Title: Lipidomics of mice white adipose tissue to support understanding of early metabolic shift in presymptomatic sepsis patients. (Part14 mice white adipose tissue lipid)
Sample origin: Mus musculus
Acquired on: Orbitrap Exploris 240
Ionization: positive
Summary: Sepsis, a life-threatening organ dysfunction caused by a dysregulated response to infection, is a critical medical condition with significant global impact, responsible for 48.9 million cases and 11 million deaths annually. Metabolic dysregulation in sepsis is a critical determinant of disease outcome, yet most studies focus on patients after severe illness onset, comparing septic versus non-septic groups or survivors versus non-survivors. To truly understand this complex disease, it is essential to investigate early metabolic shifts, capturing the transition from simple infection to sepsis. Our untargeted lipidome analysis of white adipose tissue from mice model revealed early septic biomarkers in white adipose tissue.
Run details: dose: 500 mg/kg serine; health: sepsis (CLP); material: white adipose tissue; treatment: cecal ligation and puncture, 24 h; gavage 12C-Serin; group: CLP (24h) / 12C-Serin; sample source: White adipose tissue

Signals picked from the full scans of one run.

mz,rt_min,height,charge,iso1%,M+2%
748.645,14.42,4.5e5,-,-,-
1308.400,14.42,3.9e5,1,81,-
713.550,14.42,2.8e5,-,-,-
720.614,14.43,3.2e6,1,48,20
622.614,14.43,3.0e6,1,52,-
644.596,14.43,1.9e6,1,44,10
692.619,14.43,1.5e6,1,44,-
725.569,14.43,1.2e6,1,45,-
604.603,14.43,9.9e5,-,-,-
632.634,14.43,9.5e5,1,47,-
695.703,14.43,8.5e5,1,55,-
697.574,14.43,7.6e5,1,50,-
741.543,14.43,7.3e5,1,60,29
705.723,14.43,5.8e5,-,-,-
812.696,14.43,5.1e5,-,-,-
1206.293,14.44,4.1e6,1,111,-
666.604,14.44,1.9e6,1,46,-
671.560,14.44,1.5e6,1,42,-
1478.241,14.44,1.3e6,1,77,-
606.618,14.44,9.2e5,1,51,-
1476.240,14.44,7.3e5,-,-,-
1472.339,14.44,6.6e5,-,-,-
687.534,14.44,4.6e5,-,-,-
1333.221,14.44,4.3e5,-,-,-
703.215,14.44,3.7e5,-,-,-
1312.301,14.44,3.3e5,-,-,-
452.395,14.44,3.0e5,-,-,-
1248.332,14.44,2.9e5,1,113,90
1325.322,14.45,3.2e6,-,-,-
1386.288,14.45,2.7e6,1,59,29
906.260,14.45,2.5e6,1,73,66
1263.357,14.45,2.2e6,1,112,91
1262.355,14.45,1.7e6,-,-,-
817.715,14.45,6.5e5,-,-,-
679.708,14.45,4.5e5,-,-,-
776.232,14.45,4.4e5,-,-,-
750.557,14.45,4.4e5,-,-,-
1420.390,14.45,4.1e5,-,-,-
680.711,14.45,3.6e5,-,-,-
758.222,14.45,3.6e5,-,-,-
1306.399,14.45,3.1e5,-,-,-
283.175,14.45,3.1e5,-,-,-
1369.164,14.46,3.1e6,1,101,79
1370.603,14.46,3.1e6,1,70,-
1389.307,14.46,2.2e6,1,118,-
1368.164,14.46,2.2e6,-,-,-
1369.210,14.46,2.0e6,1,126,88
1335.341,14.46,1.5e6,1,64,58
1369.102,14.46,1.2e6,2,224,-
299.062,14.46,1.1e6,-,-,-
359.028,14.46,1.0e6,-,-,-
355.070,14.46,9.9e5,-,-,-
268.978,14.46,9.7e5,-,-,-
1354.353,14.46,9.6e5,1,119,-
1373.599,14.46,8.9e5,-,-,-
1369.665,14.46,8.7e5,-,-,-
1333.346,14.46,7.8e5,1,114,-
288.922,14.46,6.5e5,-,-,-
1353.361,14.46,6.3e5,-,-,-
285.010,14.46,5.3e5,-,-,-
429.089,14.46,5.2e5,-,-,-
1422.392,14.46,4.7e5,-,-,-
342.103,14.46,4.6e5,-,-,-
1438.460,14.46,4.4e5,1,137,-
342.602,14.46,4.3e5,-,-,-
342.353,14.46,3.8e5,-,-,-
851.251,14.46,3.8e5,-,-,-
614.484,14.46,3.7e5,-,-,-
342.720,14.46,3.6e5,-,-,-
685.436,14.46,3.3e5,-,-,-
342.588,14.46,3.3e5,-,-,-
666.687,14.46,3.3e5,-,-,-
572.437,14.46,3.2e5,-,-,-
342.852,14.46,3.2e5,-,-,-
372.102,14.46,3.1e5,-,-,-
616.462,14.46,2.9e5,-,-,-
1369.559,14.47,2.0e6,1,80,68
1368.603,14.47,1.9e6,-,-,-
1409.409,14.47,1.6e6,-,-,-
928.759,14.47,1.5e6,1,62,22
886.749,14.47,1.0e6,1,58,-
1395.399,14.47,9.8e5,-,-,-
1126.391,14.47,8.0e5,1,91,87
1480.241,14.47,7.8e5,-,-,-
203.086,14.47,7.7e5,-,-,-
1112.343,14.47,6.0e5,1,90,-
1469.454,14.47,4.5e5,-,-,-
1307.400,14.47,4.3e5,-,-,-
1382.397,14.47,3.5e5,-,-,-
861.737,14.47,3.4e5,-,-,-
512.416,14.47,3.4e5,-,-,-
925.271,14.47,3.3e5,-,-,-
342.839,14.47,3.3e5,-,-,-
1329.316,14.47,3.2e5,-,-,-
1477.242,14.48,1.1e6,-,-,-
548.504,14.48,6.7e5,-,-,-
950.286,14.48,5.2e5,1,74,68
1100.213,14.48,5.2e5,1,79,73
1383.394,14.48,4.9e5,1,109,107
361.366,14.48,3.9e5,-,-,-
949.688,14.48,3.8e5,-,-,-
440.358,14.48,3.7e5,-,-,-
295.957,14.48,3.7e5,-,-,-
388.254,14.48,3.4e5,-,-,-
672.410,14.48,3.2e5,-,-,-
1193.257,14.48,2.9e5,-,-,-
933.714,14.49,6.9e5,1,68,-
424.363,14.49,3.0e5,-,-,-
648.629,14.51,2.6e6,1,60,-
829.716,14.51,6.2e5,1,72,-
1191.263,14.51,3.0e5,-,-,-
1224.344,14.52,2.8e5,-,-,-
917.720,14.53,7.5e5,-,-,-
1352.432,14.53,2.9e5,-,-,-
1040.245,14.54,6.5e5,1,104,98
1234.362,14.54,5.4e5,-,-,-
1300.367,14.54,3.7e5,-,-,-
968.827,14.54,2.9e5,1,63,-
1235.364,14.55,6.8e5,1,87,69
1308.304,14.56,4.2e5,-,-,-
962.322,14.57,5.8e5,1,94,81
677.512,14.57,4.7e5,-,-,-
892.708,14.57,4.0e5,-,-,-
907.680,14.57,3.5e5,-,-,-
656.582,14.58,2.1e6,1,42,13
1326.322,14.58,2.0e6,1,63,30
1360.311,14.58,9.7e5,-,-,-
712.645,14.58,9.1e5,1,38,-
661.538,14.58,7.7e5,1,44,-
698.629,14.58,4.3e5,-,-,-
1294.285,14.58,4.2e5,1,121,-
1368.275,14.58,3.0e5,1,114,-
1322.322,14.59,3.1e6,-,-,-
912.765,14.59,1.4e6,1,55,-
918.724,14.59,5.6e5,-,-,-
1431.375,14.59,4.5e5,-,-,-
1215.384,14.59,4.4e5,-,-,-
866.693,14.59,3.5e5,-,-,-
650.645,14.59,3.3e5,-,-,-
865.689,14.59,3.3e5,-,-,-
593.598,14.59,3.1e5,-,-,-
654.603,14.59,3.0e5,-,-,-
844.277,14.59,2.9e5,1,81,-
202.078,14.60,3.7e6,1,10,-
890.319,14.60,3.7e6,1,87,77
687.554,14.60,3.2e6,1,46,11
738.661,14.60,2.7e6,1,46,13
1216.402,14.60,2.4e6,1,114,108
703.528,14.60,2.1e6,1,38,17
1230.408,14.60,1.8e6,1,119,-
724.645,14.60,1.6e6,1,46,-
1229.400,14.60,8.3e5,-,-,-
919.734,14.60,8.3e5,-,-,-
915.782,14.60,8.0e5,-,-,-
299.062,14.60,6.5e5,-,-,-
203.086,14.60,5.9e5,-,-,-
1112.289,14.60,5.7e5,1,50,-
359.028,14.60,5.6e5,-,-,-
942.811,14.60,5.0e5,1,52,-
860.734,14.60,4.9e5,-,-,-
1111.290,14.60,4.8e5,-,-,-
935.709,14.60,4.4e5,-,-,-
863.753,14.60,4.2e5,-,-,-
1175.348,14.60,2.8e5,-,-,-
1356.322,14.61,1.3e6,1,108,-
940.797,14.61,3.2e5,-,-,-
1236.324,14.61,3.0e5,-,-,-
713.569,14.63,3.8e6,1,47,12
764.676,14.63,3.3e6,1,49,15
729.543,14.63,2.1e6,1,52,20
1355.335,14.63,8.5e5,-,-,-
1132.332,14.63,6.9e5,-,-,-
1354.336,14.63,6.1e5,-,-,-
891.704,14.63,6.0e5,-,-,-
1130.331,14.63,5.8e5,1,102,-
1204.314,14.64,3.7e6,1,117,-
1262.367,14.64,2.9e6,1,93,87
750.661,14.64,1.7e6,1,56,19
736.643,14.64,1.6e6,1,48,-
1260.376,14.64,1.2e6,1,123,-
1248.339,14.64,4.0e5,1,80,75
1234.328,14.64,2.9e5,-,-,-
1247.346,14.64,2.8e5,-,-,-
734.630,14.65,3.6e6,1,51,-
739.585,14.65,1.5e6,1,53,13
790.692,14.65,1.1e6,1,55,18
755.559,14.65,9.1e5,1,50,22
762.660,14.65,6.1e5,1,48,-
776.676,14.65,6.0e5,1,50,-
1084.343,14.66,5.5e5,1,98,85
1381.419,14.66,3.7e5,1,84,61
878.742,14.67,3.1e5,-,-,-
371.240,14.67,2.9e5,-,-,-
636.629,14.68,2.1e6,1,49,-
1056.277,14.68,1.6e6,1,98,89
658.612,14.68,1.2e6,1,52,-
1446.637,14.68,1.0e6,-,-,-
1483.424,14.68,8.0e5,-,-,-
618.619,14.68,7.4e5,-,-,-
760.646,14.68,7.4e5,1,53,-
